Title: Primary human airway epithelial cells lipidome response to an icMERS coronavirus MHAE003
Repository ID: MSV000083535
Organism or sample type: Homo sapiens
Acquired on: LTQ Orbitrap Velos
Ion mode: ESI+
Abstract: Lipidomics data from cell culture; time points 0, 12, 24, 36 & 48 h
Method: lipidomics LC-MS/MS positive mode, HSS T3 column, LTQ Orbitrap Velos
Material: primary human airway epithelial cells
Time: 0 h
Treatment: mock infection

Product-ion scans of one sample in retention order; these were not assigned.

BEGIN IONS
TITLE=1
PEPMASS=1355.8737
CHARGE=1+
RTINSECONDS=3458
258.8633 37
407.9197 73
550.8445 42
568.8191 145
569.8997 161
570.8890 98
649.0060 59
672.7345 70
719.2795 112
769.8524 79
771.8398 288
786.8813 687
787.9150 999
789.0002 474
799.8525 40
858.4619 55
875.0076 57
926.9279 38
961.0281 61
991.1511 172
1010.9725 53
1020.7567 45
1041.3580 70
1065.2168 52
1153.2941 176
1171.3862 51
1249.5785 43
1342.4615 48
END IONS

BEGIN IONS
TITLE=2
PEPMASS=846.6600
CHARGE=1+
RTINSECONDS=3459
184.1219 999
185.2010 13
556.6714 29
582.0874 11
591.8077 21
605.9290 15
659.8645 96
660.8583 163
661.8141 952
662.8431 30
663.6635 14
705.8716 21
786.8623 11
787.8093 41
788.8402 38
800.8416 11
802.8702 10
827.7593 20
828.8752 306
829.9707 34
END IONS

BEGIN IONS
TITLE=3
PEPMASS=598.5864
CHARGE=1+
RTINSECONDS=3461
211.2566 42
218.1236 70
245.2895 62
248.2663 135
249.0861 49
264.3253 122
288.3522 132
310.3798 55
380.4388 48
386.4775 128
396.7119 55
404.7441 85
408.7584 81
436.8456 54
455.6789 57
487.6990 71
535.7250 85
538.7834 75
540.6812 408
541.6516 70
542.5774 261
553.5869 66
559.0154 94
562.7867 45
579.7399 95
580.7324 999
581.7651 468
592.1336 100
END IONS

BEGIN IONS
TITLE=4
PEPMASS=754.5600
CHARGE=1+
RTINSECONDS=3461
93.1085 44
95.0853 101
99.0386 31
142.9554 33
146.9813 73
180.9667 40
184.0732 113
184.1481 38
199.1272 35
240.8527 37
245.7417 43
248.1515 32
292.2991 72
293.3038 70
294.3071 69
363.2890 508
364.2923 999
365.2961 653
390.2770 126
391.2792 214
392.2827 53
459.6891 43
491.5031 39
500.3988 41
541.5646 44
547.8892 45
552.4842 42
617.2473 39
END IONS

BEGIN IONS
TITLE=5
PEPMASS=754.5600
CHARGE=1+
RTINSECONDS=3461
365.4410 166
388.4608 16
390.4569 653
391.4291 999
392.4242 518
393.4832 15
613.7654 42
695.6558 57
711.8392 17
735.7898 35
736.7936 338
737.5073 12
END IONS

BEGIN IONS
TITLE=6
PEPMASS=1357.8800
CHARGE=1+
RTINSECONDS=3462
479.2781 95
497.4948 81
585.0558 206
596.5927 83
666.9174 140
667.7723 189
731.4774 165
732.8614 91
744.9362 86
746.0349 144
746.9421 112
774.9961 999
787.8699 416
789.0090 248
789.9564 129
815.9299 98
855.3750 83
893.1877 82
992.1228 105
1035.8312 141
1082.7184 79
1144.6427 315
1153.1562 77
1154.2294 77
1155.1522 274
1233.6783 117
1300.8395 183
1318.8236 130
END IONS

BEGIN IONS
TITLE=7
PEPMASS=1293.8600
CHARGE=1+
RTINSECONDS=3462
286.9290 340
291.7719 225
344.3557 300
381.8492 231
445.2512 365
494.8328 330
506.6538 527
511.8053 290
611.6432 311
665.9096 229
686.7891 229
690.6013 449
706.9648 286
729.9657 999
833.7515 880
927.0365 540
956.4550 266
969.4299 497
992.0403 626
1033.1263 314
1050.7844 306
1074.4167 676
1180.6376 632
1196.9568 743
1208.5510 394
1258.3170 395
1279.3507 322
1288.1663 238
END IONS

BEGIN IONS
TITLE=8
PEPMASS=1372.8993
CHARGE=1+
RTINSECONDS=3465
311.0157 107
437.3570 224
463.4265 143
470.0212 135
492.5258 148
547.7189 124
586.7776 147
680.1061 105
744.8530 182
761.7853 213
765.0977 116
786.8169 122
787.8654 547
788.9250 999
790.1195 509
960.9333 102
1064.0389 109
1091.0817 186
1114.7629 137
1169.2313 183
1186.0663 169
1193.6119 263
1202.9348 153
1305.6726 121
1335.3308 144
1337.3140 176
1354.3210 115
1355.5409 291
END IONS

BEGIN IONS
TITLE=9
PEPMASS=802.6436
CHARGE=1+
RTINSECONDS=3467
184.1083 598
185.1214 110
211.1825 39
332.4095 44
453.4762 623
464.7088 31
471.5169 122
493.8691 25
496.5626 27
498.2126 35
499.4796 675
500.5155 25
501.6005 142
517.5864 56
530.6091 23
560.5963 39
587.7893 62
603.7742 125
605.8450 48
617.8124 229
660.9637 38
661.8635 363
741.8428 402
742.6432 41
744.0327 214
744.8074 999
759.8420 103
784.9022 696
END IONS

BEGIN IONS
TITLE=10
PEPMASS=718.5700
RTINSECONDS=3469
184.2117 999
478.5338 102
480.5862 23
577.7467 819
578.5645 26
END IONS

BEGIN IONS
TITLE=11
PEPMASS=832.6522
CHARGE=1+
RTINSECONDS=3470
125.0003 15
148.1117 25
184.0730 281
185.0769 37
186.0775 17
246.0886 999
247.0909 16
248.1048 27
269.2464 39
283.2618 10
309.2788 31
339.2890 85
396.3616 216
494.3385 358
END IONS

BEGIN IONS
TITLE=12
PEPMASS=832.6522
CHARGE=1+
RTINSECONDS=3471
184.2207 30
228.2599 10
246.2013 356
246.9915 31
355.3415 27
494.5509 999
495.3916 36
496.3578 10
566.6793 19
575.7760 13
577.7869 38
587.8695 28
647.9311 64
691.9142 16
773.8313 71
774.8699 55
814.9324 287
815.9371 25
END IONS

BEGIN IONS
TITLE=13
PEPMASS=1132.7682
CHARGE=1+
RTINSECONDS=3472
324.2690 122
329.9756 141
486.5458 90
530.5183 114
598.2722 86
628.8395 928
630.8024 183
645.8770 147
646.8086 998
647.4105 153
682.5063 93
690.6896 145
735.8265 223
744.6348 102
760.3531 101
774.4381 109
777.0203 142
808.7155 355
882.7610 192
911.8584 111
970.9871 387
972.1543 225
983.7836 98
1020.1053 86
1029.4763 93
1077.3263 156
1087.7181 268
1115.3600 999
END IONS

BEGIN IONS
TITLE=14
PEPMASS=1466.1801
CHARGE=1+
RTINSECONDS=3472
719.9611 37
720.8348 999
721.8066 979
722.8159 211
734.8226 135
735.8196 119
736.8239 25
744.8395 588
745.8149 771
746.8447 205
747.7949 14
758.9395 108
759.8151 133
760.7984 40
805.8901 11
806.9207 24
830.9810 21
903.9291 32
904.9413 72
905.8635 16
927.8749 68
928.9861 104
929.9874 31
1406.5265 77
1407.4744 43
END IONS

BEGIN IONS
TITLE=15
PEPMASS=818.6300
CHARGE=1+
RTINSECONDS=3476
95.0854 50
97.1006 33
104.1072 65
107.9547 23
123.1188 20
146.9819 59
180.2029 23
184.0730 999
186.0773 28
198.0874 27
258.0756 22
259.2295 21
272.0732 18
307.0822 20
324.7122 21
364.2057 19
420.3635 19
465.7239 21
487.4287 18
502.1098 24
613.5532 34
633.5767 161
635.5298 49
759.5261 108
792.6334 17
818.6365 40
END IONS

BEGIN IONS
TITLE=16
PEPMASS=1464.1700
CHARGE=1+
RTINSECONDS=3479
718.9434 69
719.9116 93
720.8584 999
722.0044 14
733.9321 11
734.9406 102
744.8657 666
745.8662 69
746.9160 38
758.8696 130
759.9138 11
903.9850 50
928.0632 93
1405.5732 55
END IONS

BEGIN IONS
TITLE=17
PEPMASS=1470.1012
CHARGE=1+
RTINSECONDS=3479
118.0455 40
128.8728 34
184.0730 999
185.0766 179
186.0776 105
232.9292 37
275.8828 38
288.1761 36
313.2684 40
349.8477 38
459.3199 32
541.9479 35
546.3716 33
581.2784 33
627.1132 43
818.2744 34
920.3095 38
1153.0582 35
1295.7168 46
1298.4174 79
1427.5684 46
END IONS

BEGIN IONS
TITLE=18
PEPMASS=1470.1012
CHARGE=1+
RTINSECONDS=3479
364.4273 80
585.8090 54
603.6907 999
604.5547 25
629.8217 62
700.8598 17
718.6892 20
720.9094 15
721.7955 135
722.8674 82
723.8890 62
726.1196 51
726.7567 324
735.8483 17
736.7914 14
744.7230 793
745.9725 13
746.8505 55
747.8488 88
748.8408 140
749.8986 63
752.6555 36
761.0302 20
762.1292 14
762.9178 12
770.5568 67
967.0254 171
1410.3556 23
END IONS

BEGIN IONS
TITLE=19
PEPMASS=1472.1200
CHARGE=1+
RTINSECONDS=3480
364.3784 124
365.4388 89
577.8008 32
586.8572 94
587.8621 45
603.7367 568
604.7742 999
605.8134 537
629.8344 83
630.7340 32
719.9100 59
722.8726 39
726.7593 290
727.8744 474
728.7946 208
744.9106 490
745.8113 772
746.8826 377
748.8368 45
750.8880 33
770.8118 63
771.8223 46
772.9260 32
966.9363 43
968.1315 152
969.1562 131
1331.4639 32
1464.5171 36
END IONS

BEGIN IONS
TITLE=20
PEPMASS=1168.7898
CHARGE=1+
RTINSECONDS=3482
311.3423 91
339.6974 212
582.5664 147
594.8094 103
604.4917 143
624.7623 139
664.9615 175
682.9211 852
760.7700 103
771.0031 99
844.7399 625
869.2009 133
888.2806 171
924.3010 122
952.9045 84
970.9906 84
989.2351 384
1006.9674 569
1027.6511 366
1041.0060 107
1055.0114 132
1071.0743 86
1085.3735 129
1110.0033 130
1137.7642 119
1151.1917 999
1157.9868 244
1160.7295 196
END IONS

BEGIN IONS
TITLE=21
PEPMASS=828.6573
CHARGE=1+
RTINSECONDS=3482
184.0963 214
185.0653 20
272.1209 12
400.3614 15
572.4949 13
587.8055 25
603.8494 25
613.9434 14
629.8195 147
643.8247 999
644.6538 31
656.8835 13
685.9731 13
687.9137 230
688.9877 12
707.8792 26
727.9246 12
730.9164 13
741.1011 13
741.8630 35
753.0317 17
767.8387 47
768.7429 18
769.8079 127
770.8341 698
793.4015 17
810.1221 17
810.9749 282
END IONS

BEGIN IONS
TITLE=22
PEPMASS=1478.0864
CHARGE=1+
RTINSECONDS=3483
486.5551 84
611.6770 109
612.8716 109
718.9360 353
719.8967 127
720.9152 447
721.9049 132
726.9125 433
727.8263 506
732.7742 172
733.8361 196
734.8895 843
735.8816 161
744.8622 759
745.8289 361
746.9296 424
748.0044 142
749.0129 152
752.8842 799
753.9014 999
758.9240 270
760.1820 138
761.0267 456
761.9496 144
917.9603 102
975.0969 197
976.1586 327
1420.4097 103
END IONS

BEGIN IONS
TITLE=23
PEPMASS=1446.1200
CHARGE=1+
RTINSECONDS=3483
364.3665 38
367.8950 13
535.7314 18
577.8496 30
578.8723 94
579.8752 28
603.9427 31
627.9518 32
629.8152 999
630.7527 49
676.7670 96
702.5767 14
718.6350 24
719.7697 25
720.7868 101
724.1571 25
724.8623 18
726.8331 56
727.9171 75
728.8770 18
744.9788 15
746.9834 16
768.8970 19
770.1173 78
770.9276 686
942.3142 13
969.8898 14
993.2577 107
END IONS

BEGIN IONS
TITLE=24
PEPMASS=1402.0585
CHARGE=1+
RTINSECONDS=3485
486.6815 11
535.8250 50
585.7694 125
658.8455 26
676.8364 330
708.9620 56
725.1130 13
726.7479 999
899.1007 96
948.8890 52
1261.4528 11
1265.1637 16
END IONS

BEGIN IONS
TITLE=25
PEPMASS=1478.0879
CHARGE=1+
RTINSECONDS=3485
486.5773 21
585.7937 63
603.8461 19
611.8123 135
708.9626 23
718.9072 73
720.8643 109
721.7852 24
726.7662 552
732.9222 185
733.9831 92
734.8910 266
744.8509 292
745.8444 137
746.9379 150
752.7767 999
753.7663 24
758.8333 140
759.8451 28
760.8992 107
774.9463 23
916.9132 21
927.8715 24
949.1465 60
973.1719 28
975.1121 204
1387.0920 17
1419.2435 37
END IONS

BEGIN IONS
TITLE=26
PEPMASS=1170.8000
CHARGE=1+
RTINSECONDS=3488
323.2252 191
551.7700 176
566.2599 210
568.6355 427
583.8669 222
629.8723 452
634.8591 189
664.7916 280
666.6941 302
682.8503 628
683.8951 877
684.9625 296
699.7717 391
707.9874 193
745.1981 210
807.9775 391
810.7056 362
828.7322 360
830.1276 317
876.0437 328
903.2943 248
986.6448 235
991.1584 295
1009.0056 813
1065.0807 486
1097.4811 742
1123.3003 386
1153.0776 999
END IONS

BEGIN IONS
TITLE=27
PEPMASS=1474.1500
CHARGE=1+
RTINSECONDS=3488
504.5750 51
601.6228 35
603.8558 47
604.8329 109
605.7643 140
607.7863 103
629.8600 78
630.8035 122
631.8372 140
689.1073 31
705.7545 174
726.9108 56
727.9943 39
728.8318 57
729.8997 103
744.8084 130
746.2363 109
747.1583 79
747.8276 174
748.8690 999
770.7909 72
771.7554 119
772.8712 89
970.2462 94
1393.7694 37
1422.7158 36
1438.4230 31
1440.2367 39
END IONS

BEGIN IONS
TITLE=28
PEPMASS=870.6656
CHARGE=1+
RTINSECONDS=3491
184.1806 82
246.1952 17
390.6675 21
416.1487 38
464.7061 43
504.7762 38
556.5657 17
596.0391 17
602.6045 24
603.6788 33
614.9680 86
615.8509 112
617.8059 19
674.0741 17
676.7983 81
679.8425 27
683.8593 28
684.8147 108
685.8782 999
807.9109 85
810.8881 37
811.8745 57
812.8893 696
826.1812 17
836.0560 16
839.0074 28
853.0154 129
853.9237 23
END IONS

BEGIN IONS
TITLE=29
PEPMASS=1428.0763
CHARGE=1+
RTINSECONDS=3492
364.4092 357
365.1481 24
390.4756 78
391.4398 18
535.8622 40
561.8149 118
585.8931 95
658.9890 19
676.9205 43
684.8093 67
701.4706 55
702.8019 740
706.7467 37
708.9344 49
726.7589 999
727.7208 33
735.0026 21
752.9042 126
753.7446 54
814.9799 19
925.0800 241
949.1848 218
975.0922 129
975.9100 20
1038.8348 23
1186.5448 30
1286.3337 19
1287.3524 21
END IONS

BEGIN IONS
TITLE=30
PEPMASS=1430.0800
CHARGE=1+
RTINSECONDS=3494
340.3889 54
364.3822 493
561.8157 52
562.6640 105
563.7925 60
585.8314 29
586.8155 76
587.8096 51
677.7998 34
685.9595 33
686.9811 30
702.7437 383
703.8461 447
704.8875 242
708.9889 41
710.7615 63
726.7490 553
727.7861 999
728.9130 545
752.9395 102
753.8402 159
924.9535 121
926.1686 128
927.1095 187
950.2428 103
951.0929 115
976.2888 59
1032.3040 36
END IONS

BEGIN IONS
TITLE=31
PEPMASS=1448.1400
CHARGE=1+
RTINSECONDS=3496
364.4102 115
504.6017 145
537.7316 34
603.8126 506
604.8412 907
605.7321 631
629.8885 163
631.7443 76
678.7439 140
702.8336 371
703.7881 306
704.9570 115
744.8562 487
745.8055 999
746.8734 757
772.0847 52
864.9586 43
888.1244 43
951.8794 38
966.8708 56
969.1630 153
994.1792 83
995.3068 46
1009.1733 30
1304.2615 99
1379.7898 42
1387.7178 47
1431.3488 36
END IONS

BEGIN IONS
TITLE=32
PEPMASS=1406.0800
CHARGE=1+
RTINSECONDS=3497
364.3640 358
365.4106 178
366.4337 56
390.4486 144
391.3821 34
392.3604 26
539.7140 15
561.6077 70
562.7100 128
563.8083 40
684.9120 17
685.8530 54
698.0875 15
702.7838 669
703.7657 999
704.8195 586
709.9874 21
729.7992 17
838.9346 25
840.9429 42
925.0607 140
926.1444 240
927.1068 283
950.9873 21
952.2432 49
953.1233 51
1344.9720 14
1362.1624 28
END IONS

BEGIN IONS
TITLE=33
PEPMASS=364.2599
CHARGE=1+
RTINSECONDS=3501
206.2594 75
267.1562 999
289.3417 86
END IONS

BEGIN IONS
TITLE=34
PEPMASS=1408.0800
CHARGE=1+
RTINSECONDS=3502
337.1836 104
341.4200 104
342.3702 57
364.4020 300
365.4154 340
366.3500 228
562.7814 86
563.8843 124
564.7460 94
586.9736 53
685.6984 69
703.0372 266
703.8331 728
704.8976 999
705.7686 801
706.6503 348
730.7596 74
927.1578 323
928.1184 302
929.0402 207
1170.0688 60
1176.0917 63
1206.4813 84
1248.7468 63
1267.0959 97
1268.7025 70
1284.9119 59
1380.9041 48
END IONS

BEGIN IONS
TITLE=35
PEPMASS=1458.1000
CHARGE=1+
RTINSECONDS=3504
365.3989 231
367.4205 93
390.3771 501
393.4330 99
564.8282 118
592.1121 110
612.0506 125
612.8698 181
613.5632 98
615.6913 209
702.8716 272
703.8351 184
704.8710 255
728.9171 122
729.8538 102
752.8491 249
753.9756 999
754.9531 715
755.7569 414
756.8969 252
757.6253 149
895.9702 85
951.9939 123
953.1455 162
954.0598 200
977.8618 357
990.0353 113
1327.4098 94
END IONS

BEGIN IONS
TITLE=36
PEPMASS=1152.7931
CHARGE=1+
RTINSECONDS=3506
277.7303 99
379.6789 113
421.4418 85
498.7427 199
504.2484 85
520.7460 95
539.9693 64
564.4263 93
566.7734 89
642.7379 105
648.9584 185
665.8649 275
666.9645 999
714.0535 76
729.0005 92
793.2546 105
798.9346 69
829.0787 755
841.1857 86
890.1304 57
961.2886 64
990.2494 177
990.9922 153
1117.2113 146
1122.0588 122
1129.4753 60
1135.1844 427
1150.8838 61
END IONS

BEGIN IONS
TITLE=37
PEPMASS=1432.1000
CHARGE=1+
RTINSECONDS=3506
292.7296 52
341.3543 59
366.4516 47
391.4153 360
392.4370 46
462.4899 80
561.8915 51
562.7958 44
587.7997 75
588.8226 192
589.7736 146
679.8964 32
686.8423 35
702.7366 569
703.8657 641
704.7487 309
710.8386 84
727.7308 129
728.9628 828
729.7922 999
730.8776 523
736.0508 34
754.6554 45
951.2006 55
952.0967 371
953.1331 445
953.8239 37
1291.4965 93
END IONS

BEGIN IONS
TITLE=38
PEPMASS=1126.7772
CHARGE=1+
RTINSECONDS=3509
228.0249 126
360.2377 146
421.4406 384
492.5254 268
513.0955 108
539.9258 187
571.3606 109
623.2106 176
637.2968 106
640.8663 975
642.9464 195
768.3267 139
789.5420 103
813.9098 140
822.4812 139
831.8650 107
855.6368 129
881.2235 119
914.9872 123
965.0549 999
973.9039 317
1004.2289 157
1043.4657 156
1077.9727 243
1097.5786 374
1110.2412 239
1117.8458 551
1118.5319 131
END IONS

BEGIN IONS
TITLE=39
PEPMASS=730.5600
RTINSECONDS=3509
95.0855 22
97.1009 18
121.1011 12
135.1162 13
184.0729 311
265.2514 33
266.2574 16
292.2994 28
293.3025 42
294.3016 12
339.2891 637
340.2925 999
341.2951 604
390.2756 110
391.2798 170
392.2829 87
466.3169 13
514.1827 10
589.5529 11
712.5566 26
END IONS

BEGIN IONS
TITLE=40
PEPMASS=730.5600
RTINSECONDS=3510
184.1371 17
309.3628 12
339.3867 151
340.4077 227
341.3857 65
390.4050 830
391.4100 999
392.4019 282
561.7825 24
588.8386 19
589.7725 23
711.7622 299
712.7782 204
END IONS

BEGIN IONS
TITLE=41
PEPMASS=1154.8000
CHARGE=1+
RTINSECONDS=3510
253.2543 96
421.3753 171
480.0220 129
499.3658 397
666.8795 182
668.0193 999
668.7783 615
693.7708 163
733.0258 90
771.3678 285
772.9324 108
786.0685 90
812.9768 107
828.7565 110
829.6042 169
831.0330 364
867.8824 107
870.6602 135
981.0305 239
984.6080 92
991.1283 174
993.0173 399
1027.7250 288
1049.0308 192
1049.8420 89
1054.2423 100
1110.9424 110
1137.2627 142
END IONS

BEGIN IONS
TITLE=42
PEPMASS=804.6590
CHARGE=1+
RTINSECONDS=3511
184.1423 350
185.1245 146
440.4934 95
467.8708 111
480.9243 87
500.6049 84
547.5980 65
549.6767 134
605.5786 226
619.7996 341
626.1863 66
642.8439 221
649.6802 73
663.9172 999
671.0575 81
702.9457 66
712.8557 106
732.8822 72
740.8462 75
743.6831 83
744.9781 151
745.7034 67
746.8707 293
754.4948 64
755.1454 76
761.8448 212
786.8817 864
787.8710 95
END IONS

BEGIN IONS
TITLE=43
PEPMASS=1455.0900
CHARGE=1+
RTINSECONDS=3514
390.4271 372
486.5702 58
561.7966 66
562.8396 24
611.8207 93
612.8009 94
684.9080 26
702.7629 343
703.7869 235
708.9485 20
709.8129 19
720.8588 22
726.7665 66
727.8247 56
728.8179 72
729.8823 71
734.7769 27
735.7128 53
752.2240 74
752.8917 726
753.8808 999
951.1835 66
952.1282 181
975.1298 35
976.1248 151
1253.9030 25
1314.4757 33
1394.0892 19
END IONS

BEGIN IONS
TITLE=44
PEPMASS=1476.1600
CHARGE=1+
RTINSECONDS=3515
463.5104 121
565.9706 129
629.8401 238
630.8636 475
631.7562 830
632.8161 586
633.7407 134
703.1194 174
703.9153 229
704.7831 183
705.7584 127
706.7532 124
744.9545 144
747.8627 201
748.9553 116
770.8800 213
771.9984 999
772.8885 742
773.8585 808
775.0154 238
829.8567 120
994.2964 192
995.6143 141
996.3524 140
997.3104 127
1167.1854 121
1355.0892 121
1456.5081 736
END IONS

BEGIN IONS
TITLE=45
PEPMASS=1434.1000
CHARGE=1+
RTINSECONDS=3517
364.4456 272
366.4427 170
390.4233 381
391.3724 562
392.4753 167
393.4705 96
420.3052 68
562.8027 179
563.7783 343
564.6729 300
565.8459 185
589.7834 179
590.8179 102
591.8250 125
702.8947 119
703.7966 243
704.8221 750
705.8350 840
706.8649 221
728.7163 324
729.6843 630
730.7142 999
731.8489 433
732.8677 338
951.9735 135
953.0820 367
954.1630 418
955.1648 383
END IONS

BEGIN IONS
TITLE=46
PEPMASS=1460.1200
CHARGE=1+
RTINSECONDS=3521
340.3968 169
390.4498 293
391.4632 398
393.4449 75
588.7272 151
589.8268 142
590.7419 213
617.6230 134
629.9393 58
702.9140 44
713.7780 69
728.8422 427
729.8295 810
730.7642 999
731.8132 885
732.8236 271
758.8467 164
801.7184 35
978.2518 104
979.1125 197
980.1871 307
981.1833 202
1316.5067 45
1319.3352 87
1329.8350 33
1353.6768 39
1381.6479 44
1452.0598 37
END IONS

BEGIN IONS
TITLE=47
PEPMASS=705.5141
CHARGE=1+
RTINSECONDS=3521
184.0909 120
339.4107 19
341.4163 51
342.4059 18
365.4227 131
366.4433 196
368.4052 49
392.4694 14
393.6708 17
394.4857 15
563.7528 156
564.7611 440
565.7596 999
566.6040 16
647.8163 15
648.8483 15
650.6053 12
661.7275 17
686.9425 11
687.8691 69
688.8932 67
689.8416 16
END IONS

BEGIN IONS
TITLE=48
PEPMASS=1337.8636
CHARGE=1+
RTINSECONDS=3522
290.3438 369
345.2545 679
352.7485 179
369.7289 448
427.8114 205
462.4531 164
488.0498 240
514.3506 363
634.7723 186
698.2239 428
734.6434 284
771.7460 245
772.9001 999
774.9160 297
810.9243 510
824.4448 171
833.4282 225
835.1925 168
882.2260 239
956.6571 242
993.8776 384
1163.7032 498
1173.2262 389
1213.1165 227
1220.5986 399
1229.1523 244
1242.8209 162
1281.1635 190
END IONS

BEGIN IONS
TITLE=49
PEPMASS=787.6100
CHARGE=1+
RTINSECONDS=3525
184.1707 999
185.1565 234
186.1160 32
449.9911 12
462.5234 10
646.9447 19
711.8838 18
727.7101 22
728.8632 56
729.8914 268
768.9573 78
769.8632 165
END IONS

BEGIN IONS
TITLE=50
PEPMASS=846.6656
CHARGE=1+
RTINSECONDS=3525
104.1070 785
125.0004 31
127.1653 19
151.0352 17
171.1980 16
184.0730 999
219.7614 21
283.2637 31
309.2777 32
375.6916 24
416.3306 23
439.7370 20
541.8000 25
556.3820 32
661.6034 43
846.6538 306
END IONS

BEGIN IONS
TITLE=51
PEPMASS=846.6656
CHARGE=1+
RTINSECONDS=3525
184.1610 102
316.2027 13
353.6554 17
356.4165 19
537.3751 13
562.4918 10
564.5934 32
580.7216 19
582.5439 11
607.0277 13
611.4834 13
659.9211 142
660.8353 201
661.9277 999
663.0129 49
664.0161 11
684.9507 14
705.2482 18
705.8730 60
715.9977 10
728.6874 14
741.7557 19
761.9430 21
787.0154 12
787.9209 46
788.9465 488
789.8459 51
829.0000 133
END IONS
